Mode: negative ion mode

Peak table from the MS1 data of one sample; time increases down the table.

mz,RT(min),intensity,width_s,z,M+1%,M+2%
496.755,0.05,4.1e0,3,-,-,-
128.931,0.06,5.1e0,4,-,-,-
103.917,0.07,1.0e1,3,-,-,-
210.949,0.08,7.1e0,5,-,-,-
162.894,0.08,7.1e0,5,-,-,-
101.943,0.08,5.1e0,3,-,-,-
245.798,0.09,2.0e0,3,-,-,-
134.986,0.11,1.7e1,4,-,-,-
100.931,0.12,3.0e0,7,-,-,-
206.974,0.13,2.3e1,4,-,-,-
453.786,0.13,3.0e0,4,-,-,-
595.621,0.14,2.0e0,4,-,-,-
262.859,0.15,1.0e1,5,-,-,-
178.986,0.15,7.1e0,3,-,-,-
138.013,0.16,3.0e0,4,-,-,-
586.689,0.17,3.0e0,2,-,-,-
218.874,0.18,7.1e0,4,-,-,-
112.984,0.18,4.1e0,4,-,-,-
144.893,0.19,5.1e0,4,-,-,-
392.834,0.19,2.0e0,4,-,-,-
217.863,0.19,1.1e1,8,-,-,-
173.876,0.19,1.1e1,4,-,-,-
391.797,0.19,3.0e0,5,-,-,-
118.994,0.20,1.0e1,13,-,-,-
152.897,0.20,3.0e0,7,-,-,-
541.726,0.21,4.1e0,4,-,-,-
103.924,0.22,1.0e1,2,-,-,-
336.848,0.22,5.1e0,3,-,-,-
162.894,0.23,6.1e0,2,-,-,-
101.940,0.24,4.1e0,4,-,-,-
429.800,0.26,5.1e0,4,-,-,-
190.870,0.26,4.1e0,3,-,-,-
146.938,0.30,2.2e1,6,-,-,-
206.980,0.30,1.6e1,5,-,-,-
180.895,0.30,5.1e0,4,-,-,-
218.868,0.32,7.1e0,5,-,-,-
116.929,0.34,1.7e1,17,-,-,-
206.977,0.35,2.5e1,9,-,-,-
103.922,0.36,1.6e1,5,-,-,-
162.985,0.36,1.5e1,7,-,-,-
134.992,0.36,8.7e0,5,-,-,-
190.930,0.37,2.1e1,5,-,-,-
152.906,0.39,6.1e0,4,-,-,-
335.791,0.39,2.0e0,6,-,-,-
183.014,0.40,1.7e1,14,-,-,-
118.990,0.40,1.1e1,2,-,-,-
117.929,0.40,5.1e0,4,-,-,-
156.895,0.40,5.1e0,6,-,-,-
128.929,0.40,4.1e0,4,-,-,-
180.899,0.41,7.1e0,7,-,-,-
352.846,0.41,6.1e0,5,-,-,-
100.937,0.41,3.6e0,4,-,-,-
145.935,0.42,8.1e0,6,-,-,-
105.942,0.42,3.0e0,4,-,-,-
190.927,0.44,2.0e1,4,-,-,-
112.985,0.45,5.1e0,4,-,-,-
150.910,0.47,4.1e0,5,-,-,-
620.050,0.49,4.1e0,5,-,-,-
144.896,0.50,5.1e0,3,-,-,-
195.916,0.50,3.0e0,4,-,-,-
173.875,0.51,1.5e1,12,-,-,-
134.987,0.51,1.3e1,7,-,-,-
589.691,0.52,2.0e0,5,-,-,-
128.928,0.52,5.1e0,6,-,-,-
218.862,0.53,9.1e0,8,-,-,-
134.991,0.55,1.1e1,5,-,-,-
159.892,0.55,6.1e0,4,-,-,-
176.859,0.56,1.0e1,4,-,-,-
158.896,0.56,4.1e0,3,-,-,-
427.805,0.57,2.0e0,4,-,-,-
116.934,0.59,1.3e1,2,-,-,-
105.937,0.59,4.1e0,6,-,-,-
150.921,0.61,7.1e0,8,-,-,-
656.683,0.61,3.0e0,5,-,-,-
429.800,0.61,3.0e0,6,-,-,-
103.919,0.62,1.1e1,13,-,-,-
180.901,0.62,7.1e0,6,-,-,-
165.904,0.62,4.1e0,5,-,-,-
195.918,0.63,4.1e0,4,-,-,-
116.928,0.64,1.3e1,5,-,-,-
429.800,0.64,3.0e0,6,-,-,-
102.952,0.65,1.9e1,5,-,-,-
136.907,0.65,3.0e0,5,-,-,-
307.871,0.66,7.1e0,3,-,-,-
352.856,0.66,5.2e0,5,-,-,-
206.975,0.67,2.2e1,11,-,-,-
102.949,0.68,2.9e1,17,-,-,-
843.859,0.71,2.2e1,3,-,-,-
636.844,0.71,1.2e1,3,-,-,-
688.785,0.71,1.0e1,3,-,-,-
276.957,0.72,3.6e1,4,-,-,-
634.867,0.72,3.6e1,5,-,-,-
648.843,0.72,3.6e1,2,-,-,-
146.961,0.72,3.4e1,4,-,-,-
647.850,0.72,3.3e1,3,-,-,-
198.957,0.72,2.2e1,3,-,-,-
876.796,0.72,2.1e1,3,-,-,-
200.975,0.72,1.8e1,4,-,-,-
391.895,0.72,1.2e1,4,-,-,-
102.988,0.73,2.8e1,4,-,-,-
